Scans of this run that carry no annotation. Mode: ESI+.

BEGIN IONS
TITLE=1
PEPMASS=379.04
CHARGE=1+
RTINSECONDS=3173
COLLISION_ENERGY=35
309.99 100
311.13 13
312.01 23
END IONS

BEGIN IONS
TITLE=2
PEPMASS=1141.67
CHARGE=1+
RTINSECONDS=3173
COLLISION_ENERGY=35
1010.62 4
1081.64 100
1082.62 68
1083.68 29
1084.71 8
1121.70 40
1122.69 27
1123.72 13
END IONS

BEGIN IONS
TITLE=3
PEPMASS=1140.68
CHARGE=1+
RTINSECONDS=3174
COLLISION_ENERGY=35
1010.60 5
1081.61 100
1082.71 55
1083.72 23
1084.77 6
1121.69 37
1122.66 24
1123.64 10
END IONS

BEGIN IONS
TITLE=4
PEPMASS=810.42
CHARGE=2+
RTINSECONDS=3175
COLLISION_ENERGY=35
666.10 24
667.10 5
680.10 56
680.99 11
722.69 16
727.71 7
736.64 100
737.67 20
788.11 21
789.23 6
793.39 7
794.21 5
1065.52 8
1066.60 5
1164.65 18
1165.57 12
1166.67 7
1221.70 7
END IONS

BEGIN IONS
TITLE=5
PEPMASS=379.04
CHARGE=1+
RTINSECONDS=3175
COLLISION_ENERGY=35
310.02 100
311.13 14
312.01 25
END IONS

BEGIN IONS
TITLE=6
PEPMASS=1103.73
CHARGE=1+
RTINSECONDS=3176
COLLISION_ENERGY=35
339.25 6
485.32 10
486.34 17
607.28 12
632.40 9
647.39 23
648.48 7
665.29 100
666.29 43
667.32 10
859.29 6
891.63 9
892.48 17
1043.48 39
1044.47 19
1045.48 6
1083.62 22
1084.80 17
END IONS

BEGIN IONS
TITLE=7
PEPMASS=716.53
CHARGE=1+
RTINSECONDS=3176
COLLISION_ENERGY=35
573.47 10
575.45 100
576.57 27
END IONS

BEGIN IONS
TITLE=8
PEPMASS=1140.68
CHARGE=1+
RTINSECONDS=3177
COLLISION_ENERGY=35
1010.56 5
1053.72 4
1081.73 100
1082.69 58
1083.67 25
1084.78 4
1121.63 36
1122.73 24
1123.78 7
END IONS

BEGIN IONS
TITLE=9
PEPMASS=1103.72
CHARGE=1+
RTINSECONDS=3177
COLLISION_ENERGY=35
339.35 6
485.34 17
486.29 12
607.40 11
632.39 7
647.35 21
648.40 13
665.39 100
666.44 39
667.38 10
834.44 8
892.53 19
893.45 9
1043.49 39
1044.46 19
1045.58 7
1083.67 23
1084.74 19
END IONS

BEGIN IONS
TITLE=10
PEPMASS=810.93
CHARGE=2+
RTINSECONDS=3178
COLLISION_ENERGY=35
666.07 16
666.95 4
680.10 63
681.13 12
722.59 15
727.83 6
736.63 100
737.53 26
787.94 9
789.11 7
1065.55 14
1164.68 27
1165.67 16
1166.75 5
1221.55 9
1222.67 5
END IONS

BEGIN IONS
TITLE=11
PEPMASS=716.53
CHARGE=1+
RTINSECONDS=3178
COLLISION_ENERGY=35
573.46 13
575.46 100
576.46 30
697.45 4
END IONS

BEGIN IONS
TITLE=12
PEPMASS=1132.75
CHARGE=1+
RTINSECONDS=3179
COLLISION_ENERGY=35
1101.47 100
1102.43 5
END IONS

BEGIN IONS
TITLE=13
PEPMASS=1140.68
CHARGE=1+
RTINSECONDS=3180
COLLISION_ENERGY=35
1081.62 100
1082.69 58
1083.74 19
1084.78 6
1121.73 38
1122.68 20
1123.77 7
END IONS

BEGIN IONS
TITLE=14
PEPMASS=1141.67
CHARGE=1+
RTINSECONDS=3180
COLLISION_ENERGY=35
1010.67 5
1081.63 100
1082.63 61
1083.66 30
1084.67 7
1121.70 36
1122.67 28
1123.67 11
1124.70 5
END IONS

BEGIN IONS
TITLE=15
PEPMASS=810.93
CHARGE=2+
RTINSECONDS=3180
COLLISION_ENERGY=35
666.19 21
680.07 49
681.02 16
722.69 15
736.61 100
737.60 23
788.19 18
789.10 6
793.13 9
794.25 6
1065.60 5
1066.58 5
1164.63 20
1165.61 9
1221.56 5
1222.65 6
1223.82 4
END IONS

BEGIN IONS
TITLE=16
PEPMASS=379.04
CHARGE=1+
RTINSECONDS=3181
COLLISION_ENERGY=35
310.01 100
311.10 14
312.12 28
END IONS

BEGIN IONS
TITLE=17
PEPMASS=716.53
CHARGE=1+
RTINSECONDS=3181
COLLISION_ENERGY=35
573.68 18
574.76 11
575.50 100
576.51 39
END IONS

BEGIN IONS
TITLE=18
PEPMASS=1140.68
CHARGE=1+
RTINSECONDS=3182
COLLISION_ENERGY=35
1010.65 6
1081.68 100
1082.73 56
1083.67 25
1084.74 6
1121.64 38
1122.68 26
1123.73 11
END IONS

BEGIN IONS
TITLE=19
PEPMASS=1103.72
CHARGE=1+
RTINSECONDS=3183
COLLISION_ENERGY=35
485.38 8
486.41 11
504.26 6
607.36 10
647.36 18
648.37 8
665.30 100
666.36 38
667.46 8
834.44 5
892.39 13
893.37 8
1043.50 26
1044.50 21
1045.55 6
1083.69 20
1084.71 11
1085.68 7
END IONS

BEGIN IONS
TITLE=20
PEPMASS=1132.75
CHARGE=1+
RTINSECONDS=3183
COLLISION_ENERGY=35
1101.48 100
1102.38 7
END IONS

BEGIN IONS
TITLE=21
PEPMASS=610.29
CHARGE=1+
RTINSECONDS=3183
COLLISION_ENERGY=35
195.12 13
236.19 9
365.26 14
366.29 5
368.27 10
395.35 5
396.41 12
397.29 97
398.30 24
399.37 5
434.27 4
436.21 15
448.23 100
449.23 24
577.37 21
578.33 10
END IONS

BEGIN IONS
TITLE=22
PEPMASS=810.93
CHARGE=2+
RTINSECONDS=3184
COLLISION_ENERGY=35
666.02 14
666.85 6
680.15 78
681.13 10
722.74 21
723.52 6
736.68 100
737.63 24
788.17 24
789.16 6
793.66 10
994.47 7
1065.53 9
1066.54 9
1164.64 27
1165.66 10
1221.60 9
1222.65 9
END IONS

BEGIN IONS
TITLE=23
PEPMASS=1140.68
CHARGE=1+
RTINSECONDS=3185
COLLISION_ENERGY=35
1010.68 5
1081.61 100
1082.69 60
1083.67 23
1084.80 6
1121.70 38
1122.68 23
1123.72 11
END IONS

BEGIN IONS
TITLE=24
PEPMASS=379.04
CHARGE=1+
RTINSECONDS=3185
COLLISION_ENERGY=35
310.06 100
311.04 14
312.04 30
END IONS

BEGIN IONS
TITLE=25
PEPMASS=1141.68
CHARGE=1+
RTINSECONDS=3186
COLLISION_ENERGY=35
1010.79 4
1081.67 100
1082.67 54
1083.68 20
1084.60 7
1121.68 34
1122.67 27
1123.72 11
END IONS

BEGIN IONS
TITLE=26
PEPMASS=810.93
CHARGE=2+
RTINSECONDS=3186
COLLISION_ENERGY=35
666.07 10
680.15 58
681.06 10
722.71 15
723.61 4
736.62 100
737.61 21
788.17 18
793.06 6
793.74 5
994.51 5
1065.47 6
1066.53 4
1164.63 22
1165.68 12
1221.59 10
1222.69 6
END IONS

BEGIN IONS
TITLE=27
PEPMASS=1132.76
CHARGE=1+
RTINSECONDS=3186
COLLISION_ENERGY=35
1101.49 100
END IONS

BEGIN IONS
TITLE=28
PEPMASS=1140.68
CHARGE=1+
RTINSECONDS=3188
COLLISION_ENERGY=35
1010.63 6
1081.59 100
1082.68 61
1083.70 27
1084.68 5
1121.76 42
1122.70 23
1123.69 10
END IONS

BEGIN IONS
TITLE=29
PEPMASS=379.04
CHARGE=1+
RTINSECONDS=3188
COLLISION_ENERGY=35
309.98 100
311.05 15
312.03 29
END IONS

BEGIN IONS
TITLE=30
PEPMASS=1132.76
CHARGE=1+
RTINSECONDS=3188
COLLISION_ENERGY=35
1100.81 6
1101.49 100
END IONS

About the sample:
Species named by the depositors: Glycine max
Acquired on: LTQ-FT (Thermo Fisher Scientific)
Run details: tissue: green seed; cultivar: Koitozairai; organism: Glycine max
Study: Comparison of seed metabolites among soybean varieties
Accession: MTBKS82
